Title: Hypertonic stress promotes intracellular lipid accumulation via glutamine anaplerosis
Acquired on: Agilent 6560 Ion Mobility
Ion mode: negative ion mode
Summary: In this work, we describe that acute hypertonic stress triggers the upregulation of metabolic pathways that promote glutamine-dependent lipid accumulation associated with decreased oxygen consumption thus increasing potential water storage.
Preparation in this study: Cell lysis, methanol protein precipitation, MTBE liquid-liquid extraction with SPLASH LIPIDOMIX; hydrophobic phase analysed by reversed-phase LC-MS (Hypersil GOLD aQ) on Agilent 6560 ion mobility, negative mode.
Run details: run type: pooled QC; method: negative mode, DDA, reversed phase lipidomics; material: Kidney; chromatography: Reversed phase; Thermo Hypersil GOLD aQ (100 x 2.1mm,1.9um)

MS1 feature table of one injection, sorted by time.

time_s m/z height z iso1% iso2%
1215 721.043 4.7e3 - - -
1215 469.026 4.5e3 - - -
1215 283.004 4.1e3 - - -
1215 613.030 4.1e3 - - -
1215 273.014 3.9e3 - - -
1215 647.034 3.7e3 - - -
1215 231.004 3.7e3 - - -
1215 859.052 3.5e3 - - -
1216 303.004 4.3e3 - - -
1216 381.007 4.2e3 - - -
1216 461.019 4.0e3 - - -
1216 893.055 3.4e3 - - -
1217 639.035 4.6e3 - - -
1217 593.028 4.5e3 - - -
1217 531.021 4.2e3 - - -
1217 535.027 3.7e3 - - -
1218 345.006 4.0e3 - - -
1218 575.029 3.7e3 - - -
1218 895.061 3.5e3 - - -
1218 793.044 3.4e3 - - -
1219 369.004 4.8e3 - - -
1219 551.028 4.7e3 - - -
1219 463.014 3.8e3 - - -
1219 913.057 3.8e3 - - -
1219 263.010 3.5e3 - - -
1219 827.047 3.5e3 - - -
1219 763.048 3.5e3 - - -
1220 529.024 4.4e3 - - -
1220 665.034 4.4e3 - - -
1220 247.000 4.2e3 - - -
1220 489.014 3.9e3 - - -
1220 775.045 3.7e3 - - -
1220 589.027 3.7e3 - - -
1220 471.015 3.7e3 - - -
1220 327.002 3.6e3 - - -
1220 809.045 3.6e3 - - -
1221 226.996 6.4e3 - - -
1221 627.033 4.4e3 - - -
1221 679.034 4.2e3 - - -
1221 307.000 4.1e3 - - -
1221 633.033 3.9e3 - - -
1221 723.035 3.9e3 - - -
1221 457.020 3.3e3 - - -
1222 685.038 4.2e3 - - -
1222 531.026 4.0e3 - - -
1222 304.996 3.9e3 - - -
1222 693.040 3.9e3 - - -
1222 799.048 3.5e3 - - -
1223 276.994 4.8e3 - - -
1223 415.016 4.6e3 - - -
1223 669.035 4.1e3 - - -
1223 491.021 4.0e3 - - -
1223 747.043 3.9e3 - - -
1223 425.010 3.7e3 - - -
1223 555.026 3.6e3 - - -
1223 857.051 3.6e3 - - -
1223 671.036 3.6e3 - - -
1223 335.004 3.6e3 - - -
1223 244.985 3.5e3 - - -
1223 835.050 3.4e3 - - -
1224 453.014 4.3e3 - - -
1224 683.034 4.3e3 - - -
1224 523.016 4.2e3 - - -
1224 695.036 4.1e3 - - -
1224 264.991 3.9e3 - - -
1224 885.058 3.7e3 - - -
1224 603.031 3.6e3 - - -
1224 829.045 3.4e3 - - -
1225 501.023 4.5e3 - - -
1225 242.990 4.3e3 - - -
1225 751.045 4.1e3 - - -
1225 591.032 3.7e3 - - -
1225 777.042 3.4e3 - - -
1226 495.019 4.6e3 - - -
1226 593.033 3.9e3 - - -
1226 244.996 3.7e3 - - -
1226 387.011 3.6e3 - - -
1226 545.019 3.6e3 - - -
1226 901.057 3.5e3 - - -
1226 889.049 3.5e3 - - -
1226 803.056 3.4e3 - - -
1227 515.017 4.6e3 - - -
1227 286.995 4.6e3 - - -
1227 563.027 4.2e3 - - -
1227 230.987 3.6e3 - - -
1227 699.039 3.5e3 - - -
1227 825.048 3.4e3 - - -
1227 280.999 5.2e3 - - -
1227 583.030 4.6e3 - - -
1227 505.019 4.5e3 - - -
1227 631.030 4.3e3 - - -
1227 649.029 4.1e3 - - -
1227 479.021 4.1e3 - - -
1227 459.014 3.7e3 - - -
1227 273.007 3.5e3 - - -
1227 677.029 3.4e3 - - -
1228 385.011 4.5e3 - - -
1228 353.006 4.2e3 - - -
1228 485.017 4.2e3 - - -
1228 431.013 4.1e3 - - -
